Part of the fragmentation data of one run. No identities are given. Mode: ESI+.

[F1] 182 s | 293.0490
155.0715	5
201.0936	5
209.1348	5
251.0529	4
251.0861	4
275.0818	100
276.0831	25
276.1220	7
276.1500	5
278.1758	8

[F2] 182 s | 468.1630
120.0807	63
277.1915	100
311.1729	45
320.1624	45
357.1860	30
376.0758	29
394.0905	68
408.1224	40
436.1658	29
452.1308	53

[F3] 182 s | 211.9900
119.0488	32
146.0589	13
151.0100	25
169.1001	14
179.0044	95
196.0097	19
196.1274	14
196.1401	18
197.0152	100
198.0186	16

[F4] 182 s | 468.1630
120.0813	76
277.1869	99
311.1755	96
320.1615	100
376.0802	91
394.0875	56
451.1931	49
452.1401	53
452.2011	56
453.0884	58

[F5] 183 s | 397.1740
113.0613	16
190.1202	16
191.1283	17
192.1132	43
207.1244	43
208.1086	99
209.1381	16
210.1239	35
225.1343	26
243.1456	100

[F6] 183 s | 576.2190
119.0787	41
186.1242	59
201.1000	57
227.1351	45
286.1862	53
360.1735	39
386.1892	35
403.2139	100
404.2241	42
515.2715	63

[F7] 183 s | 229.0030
126.0376	78
130.0665	100
172.0740	77
187.1113	100
190.0320	98
190.0845	87
201.0947	76
210.0772	93
210.9759	99
213.0524	92

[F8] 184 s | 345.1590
211.1479	20
298.1119	17
308.1470	16
316.1228	44
326.1627	41
327.1640	20
327.1958	100
328.0905	16
328.1979	24
330.1917	28

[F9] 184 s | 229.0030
70.0679	61
157.1051	64
158.0797	72
169.0958	65
186.0948	90
195.1136	96
196.1186	88
203.0876	92
211.0573	88
215.1049	100

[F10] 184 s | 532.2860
86.0987	26
102.0912	31
194.0845	78
199.1790	32
243.1660	23
307.1671	100
318.0642	16
515.1642	23
516.1389	18
532.2827	51

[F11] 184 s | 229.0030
172.0780	73
190.0849	71
195.1143	99
203.0697	99
203.1038	74
211.0557	100
212.0749	78
213.0910	86
214.0621	71
215.0746	96

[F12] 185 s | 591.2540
70.0661	1
86.0952	1
261.1278	1
376.1468	2
419.1855	5
420.1840	1
421.1914	1
533.2163	3
534.2200	1
591.2625	100

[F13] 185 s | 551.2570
113.0602	34
192.1132	11
193.0982	15
210.1252	16
381.2132	100
382.2159	20
397.2080	41
398.2120	11
399.2227	46
493.2635	11

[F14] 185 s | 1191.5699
395.0821	2
450.1179	2
622.1938	100
623.1976	38
624.2004	15
625.2019	12
626.2014	3

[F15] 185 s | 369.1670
175.0764	33
194.1183	32
208.1322	49
325.2134	28
335.1928	46
341.1044	49
342.1346	100
352.1234	40
353.2014	53
353.2273	41

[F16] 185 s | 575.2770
86.0958	5
120.0845	3
181.1351	3
227.1376	9
229.1585	4
387.1160	3
403.1921	3
481.1221	3
557.2064	4
575.2766	100

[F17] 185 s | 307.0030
181.0142	22
193.0504	32
207.0656	21
249.0910	24
251.0519	35
251.0850	20
288.1242	100
290.0732	23
290.1246	31
292.1179	82

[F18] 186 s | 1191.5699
86.0979	16
199.1857	12
227.1772	10
425.2961	10
520.2417	15
622.1926	100
623.1984	49
624.1978	17
715.1094	11
857.4743	11

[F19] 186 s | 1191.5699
120.0838	21
233.1611	28
301.1078	20
362.1040	29
440.1195	21
447.2595	22
571.2068	18
622.1952	100
623.1874	63
823.1244	27

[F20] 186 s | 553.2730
113.0598	34
192.1148	9
193.0961	18
210.1173	8
228.1342	8
381.2133	100
382.2168	23
399.2253	41
400.2269	10
493.2684	8

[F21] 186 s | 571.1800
296.0868	12
354.0993	16
382.0916	27
398.2138	12
493.1657	11
536.1539	11
539.1677	100
540.1699	41
553.1844	22
554.1741	10

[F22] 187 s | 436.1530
127.0745	9
148.0604	5
202.1099	58
203.1089	7
262.1300	100
263.1336	15
351.2295	16
352.2260	7
399.2535	5
417.1547	7

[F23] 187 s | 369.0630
175.0764	38
229.0875	13
295.1003	29
313.1082	33
323.0911	74
323.1776	30
340.1181	25
341.1044	100
342.1095	26
351.0866	30

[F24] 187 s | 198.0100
83.0850	9
100.0423	3
129.0682	2
169.1037	3
180.0487	100
181.0517	9
181.0770	3
181.0974	3
182.1184	10
184.0873	3

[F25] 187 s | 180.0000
96.9617	14
97.9679	5
98.9617	22
100.9569	9
137.9893	6
139.9897	11
140.0497	100
141.0527	13
141.9838	6
165.0911	9

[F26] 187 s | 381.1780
120.0808	52
136.0647	47
194.1143	45
212.0844	30
222.0758	100
250.1080	67
251.1153	33
303.0501	62
340.0688	31
362.2072	45

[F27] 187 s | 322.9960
137.0595	21
247.0282	67
248.0334	7
275.0233	100
276.0132	12
276.0334	10
279.0757	6
279.1539	10
285.1024	21
305.1490	6

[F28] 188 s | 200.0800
83.0858	66
100.0336	32
100.0403	100
100.1140	27
129.0710	19
142.0789	21
158.0633	35
175.0775	22
182.1192	84
183.1205	24

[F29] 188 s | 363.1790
199.1477	40
227.1430	29
248.1152	37
281.1918	26
299.1988	56
301.1818	28
309.1870	20
317.2118	18
327.1963	100
345.2061	60

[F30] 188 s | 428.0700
86.0971	28
188.0714	34
316.0822	24
340.0823	32
344.0752	52
344.1129	22
368.0754	60
372.1156	24
396.0695	24
400.1023	100

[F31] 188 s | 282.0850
170.1151	47
182.1168	42
211.1458	100
239.1186	99
253.0850	69
264.1589	94
265.1582	47
266.0639	42
267.1116	87
267.1758	44

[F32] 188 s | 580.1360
140.0702	42
187.0383	54
241.0477	38
368.1607	34
464.0922	49
481.0784	100
482.0774	35
483.0817	40
492.0869	55
562.1319	43

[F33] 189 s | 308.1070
244.1075	41
249.1668	23
265.0942	30
281.1492	30
290.1365	100
291.1259	31
292.0853	23
293.0973	35
293.1451	44
293.1930	51

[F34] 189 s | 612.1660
154.0876	8
399.2600	6
453.0790	7
481.0757	16
483.0932	5
499.0872	100
500.0926	33
501.0916	8
594.1621	11
612.1742	15

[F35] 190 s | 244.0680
199.0744	49
206.1340	54
215.0720	50
218.0813	43
226.0661	45
227.0252	48
228.0573	63
229.0545	71
229.1176	100
230.1187	98

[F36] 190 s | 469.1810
120.0812	15
194.1179	22
272.1303	19
328.0448	15
346.0552	16
385.2120	100
386.2181	34
415.2226	20
433.2327	39
434.2366	18

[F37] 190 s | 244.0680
160.9608	16
184.0781	18
203.0777	18
206.0441	17
206.1374	100
218.0757	18
219.1176	15
229.1152	32
230.1144	22
231.0887	28

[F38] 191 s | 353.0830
221.0785	95
222.0870	19
249.0741	82
250.0757	19
264.0971	36
265.1031	21
277.1037	100
278.1076	23
309.1312	89
310.1333	14

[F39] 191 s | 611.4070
86.0980	8
155.0830	28
240.1718	7
245.1867	7
268.1662	29
399.2612	100
400.2639	21
481.0780	14
499.0887	95
500.0938	22

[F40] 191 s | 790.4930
86.0949	40
185.0898	25
213.1594	43
263.1397	100
284.1621	27
397.2397	35
409.2858	24
492.3184	36
510.3288	92
511.3304	36

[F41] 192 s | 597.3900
70.0643	52
86.0968	78
140.0694	55
215.1394	100
229.1534	70
397.0947	53
462.0732	64
465.0798	54
483.0906	56
498.1055	62

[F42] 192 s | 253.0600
179.0699	10
194.0922	41
208.0979	13
210.0047	15
212.0476	28
225.1128	100
226.1159	17
227.0846	10
227.1111	22
237.9987	21

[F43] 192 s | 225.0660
97.9704	52
137.0942	44
165.0882	34
167.0701	47
183.0704	43
197.0611	38
200.1052	34
210.0879	100
212.0460	43
212.0829	76

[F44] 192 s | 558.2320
86.0972	84
135.0442	59
213.1063	29
259.1129	36
271.1109	52
285.1282	58
306.1370	31
399.1568	35
508.2100	100
526.2224	70

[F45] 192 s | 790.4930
68.9984	37
86.0977	45
263.1440	65
274.1041	40
510.3189	100
677.2188	42
710.2267	39
729.2477	60
755.2537	46
772.3121	36

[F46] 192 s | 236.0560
137.0590	42
193.0955	32
194.0591	33
195.0933	47
197.0596	33
218.0428	63
220.0506	30
220.0830	33
221.0590	38
236.0590	100

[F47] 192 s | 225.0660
127.0739	61
137.0949	66
142.9065	100
180.1385	76
183.9321	63
195.0669	73
199.0780	94
207.0655	79
210.0937	69
225.0688	81

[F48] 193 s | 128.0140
102.0475	82
103.0519	100

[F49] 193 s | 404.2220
194.1182	48
236.1492	75
341.1454	29
359.1959	28
369.1804	36
372.2376	100
373.2406	19
386.2530	69
387.1922	32
387.2583	18

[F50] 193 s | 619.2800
72.0778	33
86.0967	100
120.0824	36
183.1517	55
213.1609	59
229.1553	35
270.1163	36
316.1175	39
342.2407	54
603.2186	41

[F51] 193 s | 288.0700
191.1076	8
205.0493	14
230.0963	26
231.1027	9
244.1119	100
245.1151	25
251.1808	11
269.1892	42
272.0590	11
272.1082	16

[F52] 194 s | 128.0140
78.0434	100
102.0486	98
103.0558	91

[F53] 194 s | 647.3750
86.0979	40
136.0753	31
155.0846	24
194.0883	25
324.0980	32
325.0989	31
342.1092	100
343.1173	29
618.1626	26
631.2141	22

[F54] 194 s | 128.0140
103.0540	100

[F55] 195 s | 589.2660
70.0648	10
132.0799	3
159.0909	4
187.0866	3
188.0697	8
205.0973	10
245.0953	2
260.1387	7
302.1504	100
303.1539	20

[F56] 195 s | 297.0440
241.0996	12
251.0818	64
252.0901	100
253.0925	27
255.1150	28
278.0996	31
279.0760	11
279.1044	12
280.0866	11
281.0836	10

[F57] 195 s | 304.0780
154.0876	85
193.0526	100
224.0266	100
224.0434	60
263.1298	100
265.0587	99
287.1392	61
288.1161	81
288.1410	88
288.1604	92

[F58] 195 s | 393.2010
172.0919	59
222.1029	80
295.1632	85
348.1018	100
349.0626	88
351.0831	56
351.2148	74
353.2278	61
360.1426	100
361.0638	73

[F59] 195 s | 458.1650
86.0972	94
185.1664	65
216.1006	53
227.1091	47
273.1175	46
359.1182	73
423.2949	48
439.2074	100
440.1762	60
440.2754	47

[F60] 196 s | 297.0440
170.0594	26
182.0834	26
189.0569	19
237.0995	19
251.0808	38
252.0759	25
252.0906	100
253.0950	22
255.1179	24
281.0862	22

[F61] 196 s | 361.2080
190.1079	23
260.1873	65
261.1955	69
290.1608	48
301.2291	21
317.2554	66
343.2271	100
344.2302	34
346.2245	55
347.2266	24

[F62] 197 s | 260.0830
107.0472	46
120.0792	28
154.0882	100
156.0850	28
164.0692	66
180.0665	66
218.1120	23
234.1104	56
244.0592	26
244.0988	24

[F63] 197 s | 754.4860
86.0978	26
193.0825	17
227.1728	23
274.1021	20
284.1275	49
345.0916	18
400.1467	27
415.2258	100
416.2241	37
528.3134	30

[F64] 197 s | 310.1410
168.1044	37
196.0952	66
211.1491	33
250.1632	45
276.1599	80
291.1737	39
292.1787	36
293.0842	46
293.1919	46
294.1700	100

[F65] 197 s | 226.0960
143.0829	8
180.1379	8
185.0680	9
186.0539	20
198.0984	10
199.0725	14
208.0269	11
208.0961	100
209.0964	17
209.1265	10

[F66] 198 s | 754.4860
248.0915	69
394.1718	66
415.2086	64
415.2353	92
444.1359	88
500.1813	75
607.2501	62
719.2569	65
737.2805	100
738.3127	68

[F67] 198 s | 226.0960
86.0965	5
154.1589	6
164.0675	5
171.0838	4
180.1404	5
182.1566	10
183.0847	5
186.0537	5
208.0964	100
209.1016	12

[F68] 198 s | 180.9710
98.9611	3
136.0221	3
152.0170	100
153.0214	11
154.0140	5

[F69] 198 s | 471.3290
86.0966	100
199.1810	63
227.1766	20
245.1855	45
287.1383	24
359.1227	15
361.1395	34
371.1223	13
436.1860	10
456.2097	13

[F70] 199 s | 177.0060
89.0389	2
96.9613	4
98.9619	4
117.0340	6
136.0217	3
137.9897	2
139.9886	2
145.0281	6
152.0164	100
153.0243	4

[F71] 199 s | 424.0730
136.0777	37
248.1293	48
254.0486	39
291.0600	36
302.0694	39
330.0558	96
396.1044	100
406.1303	30
407.1239	38
409.1031	47

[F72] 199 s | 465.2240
141.0991	74
152.0605	100
227.0666	81
272.1780	85
287.0958	61
305.1520	78
335.1365	64
383.1224	71
447.1577	62
449.2198	60

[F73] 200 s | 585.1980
86.0962	7
296.0904	8
354.0961	26
382.0921	24
440.0950	6
491.1452	9
507.1747	7
553.1821	100
554.1852	29
555.1893	11

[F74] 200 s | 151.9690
72.9377	42
113.9634	100
115.0511	13
123.0431	8
125.0051	19
127.0529	21
128.0550	18
129.0717	14
135.0338	9
139.0644	40

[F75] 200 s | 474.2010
86.0967	29
361.1388	100
362.1446	40
371.1239	68
439.2837	36
455.2663	30
455.2863	30
457.2808	28
457.3022	64
458.2944	32

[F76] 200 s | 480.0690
86.0976	29
120.0816	63
258.0752	64
293.1837	22
303.1931	22
340.0822	30
418.0951	30
452.0979	58
461.1236	100
462.1269	28

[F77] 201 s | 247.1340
180.1042	30
190.1091	50
219.0925	37
229.1712	36
231.0905	40
232.0963	39
247.1320	100

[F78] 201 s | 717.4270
70.0668	37
86.0974	52
183.1486	87
211.1433	69
326.1718	41
376.2228	100
377.2335	29
491.2515	37
575.4960	30
717.4238	28

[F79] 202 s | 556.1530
86.0976	100
185.1642	81
199.1454	59
199.1824	34
213.1596	72
227.1781	35
271.1055	70
289.1195	47
508.2118	66
526.2221	82

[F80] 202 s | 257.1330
86.0963	54
154.0867	83
211.0520	100
213.1395	50
215.1059	57
232.1357	46
233.1630	57
239.0457	68
239.1080	47
241.0858	67

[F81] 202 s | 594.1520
154.0851	34
164.0703	16
241.0531	14
354.1328	31
463.0709	23
481.0783	100
482.0804	31
530.1500	16
548.1605	19
558.1447	18

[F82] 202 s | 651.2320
70.0661	15
86.0974	23
183.1501	51
185.1648	16
211.1435	48
213.1587	15
286.1773	25
328.2242	100
329.2248	11
441.3036	18

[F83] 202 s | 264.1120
173.0948	8
180.1031	8
192.1030	16
193.1030	6
222.1210	5
237.1163	5
246.1484	7
248.0921	100
249.0963	12
264.1117	16

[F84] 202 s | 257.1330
200.0692	24
211.0485	34
215.1073	73
216.1238	23
229.1254	35
231.1346	47
239.0430	26
241.1200	38
242.0473	31
257.1300	100

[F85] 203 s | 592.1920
86.0975	34
158.0925	89
173.1253	26
175.1271	22
334.0711	25
390.0943	69
418.0919	77
419.0890	35
481.0735	100
576.1908	35

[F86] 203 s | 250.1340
145.1012	18
176.1079	11
195.1159	14
215.1433	27
222.0747	16
222.1140	13
232.1701	100
233.1743	17
234.1089	11
235.0224	17

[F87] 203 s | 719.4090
249.1620	16
251.1781	84
252.1842	19
281.2268	14
375.2723	15
393.2766	46
394.2835	15
411.2936	14
701.3918	20
719.4018	100

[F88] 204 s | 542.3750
86.0974	100
185.1263	19
188.0722	20
199.1798	80
227.1765	31
318.1808	47
347.0765	25
428.1764	22
500.1508	37
501.1506	44

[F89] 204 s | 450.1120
150.0922	33
263.1758	100
276.0847	41
308.1084	36
350.1417	45
387.1402	28
409.2474	37
433.1353	53
435.2010	33
435.2807	32

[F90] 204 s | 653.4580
70.0648	59
86.0980	83
120.0872	54
136.0771	66
199.1839	59
217.1325	93
245.1261	66
374.2118	100
376.2272	51
521.0609	50

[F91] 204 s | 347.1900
174.0931	27
176.0962	40
216.1028	100
217.1041	27
233.1285	23
246.1720	65
247.1798	85
248.1827	12
276.1457	40
331.1663	13

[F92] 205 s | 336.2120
216.1402	12
255.0655	13
275.0936	100
276.9653	14
283.0969	13
292.1110	12
292.2238	10
311.0876	14
320.1133	14
321.1031	18

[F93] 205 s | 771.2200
135.0467	33
166.0493	35
248.0909	42
274.1092	65
367.0833	33
522.1976	37
561.1327	40
589.1349	100
726.1939	50
754.1788	34

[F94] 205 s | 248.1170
166.0486	11
203.1070	14
220.1321	14
229.0508	18
230.0794	18
232.0973	100
232.1270	13
233.1005	14
234.1132	11
234.1461	14

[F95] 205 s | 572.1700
86.0958	37
159.0894	95
187.1448	38
199.1784	47
227.1745	39
285.1271	41
414.0889	56
415.1052	100
540.2336	42
554.1653	43

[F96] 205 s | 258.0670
154.0854	60
215.1037	67
219.0264	75
219.0578	100
230.1216	56
241.0466	92
241.0878	74
242.0428	92
243.0973	69
243.1139	61

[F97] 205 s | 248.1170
186.0917	9
195.1165	6
201.0475	5
204.1043	6
229.0507	12
230.0812	11
232.0961	100
232.1288	6
233.0984	15
248.1189	18

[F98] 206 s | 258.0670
154.0863	47
215.1102	53
216.0990	47
219.0230	41
219.0385	49
241.0462	100
241.0847	58
242.0450	61
243.0589	56
258.0704	66

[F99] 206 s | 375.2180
211.1474	2
247.1668	3
321.2216	2
339.2336	4
344.1448	2
357.2422	100
358.2461	24
359.1609	3
359.2495	4

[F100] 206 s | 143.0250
91.0569	14
102.0443	14
103.0537	21
115.0561	100
116.0603	38
117.0565	32
117.0678	70
118.0662	60
127.0554	40
128.0577	51

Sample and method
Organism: Lecanicillium psalliotae
Mass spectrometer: Xevo TQ MS
Sample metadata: medium: oats; strain: H35
Project: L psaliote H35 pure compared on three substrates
